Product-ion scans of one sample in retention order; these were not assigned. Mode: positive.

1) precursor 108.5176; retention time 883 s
80.9419 (177)
87.0058 (427)
95.9984 (382)
96.1306 (279)
97.0090 (912)
98.0132 (1000)
98.9506 (618)
100.0153 (294)
106.0154 (427)

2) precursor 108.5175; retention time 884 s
80.9381 (213)
85.0093 (361)
89.0071 (269)
96.0082 (278)
97.0109 (546)
98.0132 (1000)
100.0121 (269)

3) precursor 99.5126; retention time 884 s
74.9387 (34)
77.9975 (34)
87.0049 (131)
88.0054 (219)
88.9984 (64)
92.9452 (38)
96.0088 (52)
96.9866 (27)
97.0097 (1000)
98.0051 (125)

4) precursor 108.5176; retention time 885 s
80.9398 (388)
86.0057 (272)
86.9736 (301)
87.9393 (214)
97.0084 (602)
98.0115 (874)
98.9494 (223)
99.0146 (350)
105.0149 (272)
106.0150 (1000)

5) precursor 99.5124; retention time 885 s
78.0006 (32)
88.0048 (360)
88.0253 (40)
88.9991 (37)
92.9480 (111)
93.9716 (38)
94.9429 (38)
96.9836 (51)
97.0098 (1000)
98.0092 (109)

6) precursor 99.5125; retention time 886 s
74.9351 (23)
88.0046 (416)
89.0022 (100)
96.0110 (27)
97.0092 (1000)
98.0079 (234)

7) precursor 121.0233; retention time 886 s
78.9291 (513)
92.9056 (342)
96.9412 (710)
96.9613 (382)
98.0051 (421)
106.0182 (592)
114.9836 (395)
115.9645 (1000)
116.9133 (421)
118.9672 (645)

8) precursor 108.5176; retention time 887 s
86.0059 (174)
87.0039 (219)
95.0089 (130)
96.0083 (81)
97.0106 (148)
98.0127 (1000)
100.0131 (206)
105.0166 (74)
106.0135 (181)
107.0173 (293)

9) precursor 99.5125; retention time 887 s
74.9381 (34)
78.9995 (25)
87.0047 (163)
88.0041 (283)
89.0027 (51)
92.9490 (23)
96.0092 (162)
97.0097 (1000)
98.0081 (108)

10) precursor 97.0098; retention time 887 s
74.9397 (264)
86.0073 (440)
86.9445 (376)
87.0041 (1000)
88.0054 (304)
97.0116 (272)

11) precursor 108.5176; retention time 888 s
77.0018 (51)
78.0114 (89)
86.0067 (221)
87.0053 (467)
89.0105 (59)
95.0126 (588)
96.0109 (227)
97.0147 (72)
98.0128 (1000)
99.0193 (58)

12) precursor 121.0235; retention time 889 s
76.9984 (197)
88.0216 (364)
96.9433 (266)
97.9528 (237)
100.0356 (179)
109.0162 (509)
110.0232 (191)
111.9696 (405)
118.0241 (1000)
118.9684 (486)

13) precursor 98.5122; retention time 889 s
74.9359 (22)
77.9993 (69)
82.9963 (35)
86.0077 (54)
87.0040 (889)
88.0045 (53)
90.9504 (39)
95.0116 (105)
96.0095 (1000)
97.0100 (246)

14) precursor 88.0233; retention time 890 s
74.9375 (47)
77.0017 (151)
78.0009 (91)
86.0055 (1000)

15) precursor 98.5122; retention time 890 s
86.0061 (90)
87.0042 (1000)
88.0051 (46)
90.9474 (53)
95.0097 (41)
96.0097 (955)
96.0560 (20)
97.0102 (106)

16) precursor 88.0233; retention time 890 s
77.9962 (73)
82.9969 (85)
86.0071 (1000)
86.0320 (93)
88.0230 (37)

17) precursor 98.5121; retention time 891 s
77.9983 (55)
86.0067 (66)
87.0041 (1000)
88.0062 (29)
90.9458 (29)
95.0132 (75)
96.0095 (875)
97.0088 (74)

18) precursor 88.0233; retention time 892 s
76.9982 (74)
85.0061 (60)
86.0067 (1000)

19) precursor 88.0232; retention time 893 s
76.9998 (172)
86.0062 (1000)

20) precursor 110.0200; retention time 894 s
77.9992 (87)
86.0067 (85)
87.0042 (1000)
90.9476 (40)
95.0122 (81)
96.0096 (812)
98.0146 (81)
99.0131 (373)
99.9483 (38)
105.0145 (134)

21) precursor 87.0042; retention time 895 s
84.0153 (88)
87.0033 (1000)

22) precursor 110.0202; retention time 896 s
77.9988 (83)
86.0070 (76)
87.0044 (1000)
90.9477 (34)
95.0119 (55)
96.0096 (815)
98.0143 (76)
99.0133 (357)
99.9479 (49)
105.0150 (96)

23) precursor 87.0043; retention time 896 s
84.0151 (224)
87.0062 (1000)

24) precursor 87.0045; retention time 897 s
77.9999 (71)
84.9613 (114)
85.0058 (10)
87.0046 (1000)

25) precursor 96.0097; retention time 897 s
77.0045 (32)
77.9985 (86)
81.9387 (24)
85.9854 (23)
86.0061 (437)
87.0044 (1000)
87.0352 (33)
90.9480 (182)
94.0671 (47)
96.0090 (590)

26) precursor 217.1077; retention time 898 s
79.0210 (46)
84.9616 (56)
151.9863 (53)
152.9684 (57)
176.9582 (62)
177.0069 (132)
194.9691 (63)
195.0192 (115)
215.0894 (253)
217.1042 (1000)

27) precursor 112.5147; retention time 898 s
87.0045 (643)
88.0047 (324)
90.9476 (1000)
96.0096 (439)
97.0101 (550)
98.0082 (182)
99.0134 (508)
100.9436 (179)
106.0160 (472)
108.9575 (272)

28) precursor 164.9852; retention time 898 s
84.9604 (1000)
97.9677 (135)
99.9491 (150)
102.9714 (179)
113.9614 (159)
119.9766 (174)
124.0879 (189)
125.9848 (267)
136.9570 (135)
162.0081 (150)

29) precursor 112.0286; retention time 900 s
77.9993 (49)
87.0046 (1000)
88.0048 (61)
90.9474 (138)
96.0098 (562)
97.0104 (94)
99.0133 (112)
99.9487 (93)
105.0142 (50)
106.0147 (81)

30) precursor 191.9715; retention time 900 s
90.9473 (129)
121.9665 (67)
134.9713 (92)
146.9738 (82)
148.9906 (303)
162.9915 (127)
164.9843 (1000)
167.9510 (75)
174.9825 (74)
188.9209 (79)

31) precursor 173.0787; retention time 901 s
90.9036 (262)
131.9746 (292)
141.9602 (292)
149.9408 (674)
150.0175 (256)
151.9373 (253)
155.9699 (223)
159.9693 (332)
171.0638 (691)
173.0784 (1000)

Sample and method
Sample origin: Mus musculus
Mass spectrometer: Bruker impact HD (Q-TOF)
Time: embryonic day 15.5
Dataset: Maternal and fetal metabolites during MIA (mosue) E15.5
